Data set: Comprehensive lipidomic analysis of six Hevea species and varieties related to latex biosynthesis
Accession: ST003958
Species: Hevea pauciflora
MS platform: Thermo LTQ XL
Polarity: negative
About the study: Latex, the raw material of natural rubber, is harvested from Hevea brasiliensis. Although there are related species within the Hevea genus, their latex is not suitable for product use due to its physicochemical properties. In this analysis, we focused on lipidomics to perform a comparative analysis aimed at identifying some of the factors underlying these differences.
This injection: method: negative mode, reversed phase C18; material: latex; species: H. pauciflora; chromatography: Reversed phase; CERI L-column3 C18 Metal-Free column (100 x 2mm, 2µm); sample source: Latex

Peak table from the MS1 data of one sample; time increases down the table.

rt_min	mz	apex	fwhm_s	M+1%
22.17	731.6	1.8e4	14	32
22.24	716.6	4.8e4	12	40
22.24	726.6	4.6e4	16	54
22.24	680.6	4.5e4	16	50
22.24	743.6	4.1e4	16	48
22.24	916.7	1.7e4	20	60
22.24	906.7	1.0e4	20	78
22.24	933.7	8.0e3	20	-
22.30	898.7	1.2e4	16	55
22.37	914.7	1.3e4	17	69
22.44	924.7	5.1e4	21	65
22.44	941.7	2.1e4	17	62
22.51	1001.3	3.0e3	90	-
22.51	1146.0	2.5e3	131	-
22.51	642.1	2.3e3	49	-
22.58	791.2	4.2e3	327	-
22.58	219.9	1.8e3	54	-
22.65	881.7	1.6e4	21	54
22.72	728.6	1.1e5	21	49
22.72	718.6	1.0e5	21	44
22.72	682.6	9.8e4	21	44
22.72	745.6	9.1e4	21	46
22.72	796.6	1.1e4	16	-
22.78	740.6	1.2e4	21	-
22.78	757.6	1.2e4	16	-
22.78	976.7	7.2e3	16	-
22.85	807.3	2.3e3	25	-
22.99	883.7	1.4e5	16	56
22.99	900.7	4.5e4	21	48
22.99	873.6	3.9e4	16	57
22.99	1027.7	2.7e3	16	-
23.06	917.7	1.9e4	21	47
23.06	543.1	4.8e3	111	-
23.06	1078.3	2.0e3	70	-
23.13	1053.8	1.9e4	17	87
23.20	926.7	4.8e4	25	64
23.20	943.7	2.0e4	25	56
23.20	712.6	1.2e4	17	-
23.20	425.1	5.2e3	210	-
23.27	742.7	2.9e4	12	-
23.27	732.6	2.7e4	17	45
23.27	759.6	2.3e4	17	40
23.27	696.6	2.0e4	17	52
23.27	916.7	1.3e4	25	-
23.27	641.1	7.5e3	302	-
23.27	1106.1	3.4e3	491	-
23.33	857.6	1.3e4	17	51
23.33	754.7	9.0e3	17	-
23.33	1249.9	7.9e3	12	-
23.33	771.6	7.3e3	17	-
23.33	295.0	2.5e3	62	-
23.40	1262.7	2.3e3	82	-
23.61	859.7	8.3e4	16	62
23.61	849.6	3.0e4	16	58
23.61	219.9	2.6e3	33	-
23.68	249.1	1.7e4	281	-
23.68	1004.8	7.8e3	21	64
23.75	885.7	1.4e5	16	58
23.75	875.7	4.3e4	16	72
23.75	756.7	2.1e4	16	46
23.75	773.7	2.0e4	16	-
23.75	746.6	1.8e4	21	54
23.75	1029.8	1.6e4	16	48
23.75	710.7	1.6e4	12	-
23.75	902.7	1.5e4	16	55
23.82	1055.8	4.0e4	20	73
24.02	928.7	1.4e5	16	63
24.02	945.7	5.5e4	16	63
24.02	918.7	3.7e4	25	53
24.09	1251.9	1.3e4	21	67
24.15	735.2	2.0e3	37	-
24.22	1024.8	8.8e3	17	-
24.29	885.7	5.4e4	17	53
24.29	873.7	7.8e3	21	-
24.29	1006.8	6.8e3	12	-
24.29	1005.7	5.4e3	21	-
24.29	925.2	3.1e3	37	-
24.36	1031.8	2.1e4	21	70
24.43	1116.7	3.2e3	17	-
24.43	250.2	2.2e3	21	-
24.50	641.1	6.5e3	74	-
24.50	503.1	2.3e3	82	-
24.57	888.7	2.0e5	16	28
24.57	877.7	1.1e5	16	59
24.57	1057.8	4.1e4	21	71
24.57	904.7	2.9e4	16	62
24.57	1227.9	7.1e3	37	-
24.57	954.7	3.3e3	45	-
24.64	914.7	2.6e3	17	-
24.70	1253.9	1.9e4	21	65
24.70	1243.9	6.2e3	21	-
24.70	1245.9	3.1e3	17	-
24.77	1087.8	1.1e4	17	57
24.91	956.8	1.6e4	16	53
24.91	973.7	5.3e3	21	-
24.98	219.8	3.1e3	25	-
25.05	1033.8	1.9e4	20	69
25.05	1052.8	1.3e4	16	69
25.12	790.2	1.6e4	376	-
25.12	1144.8	5.7e3	16	-
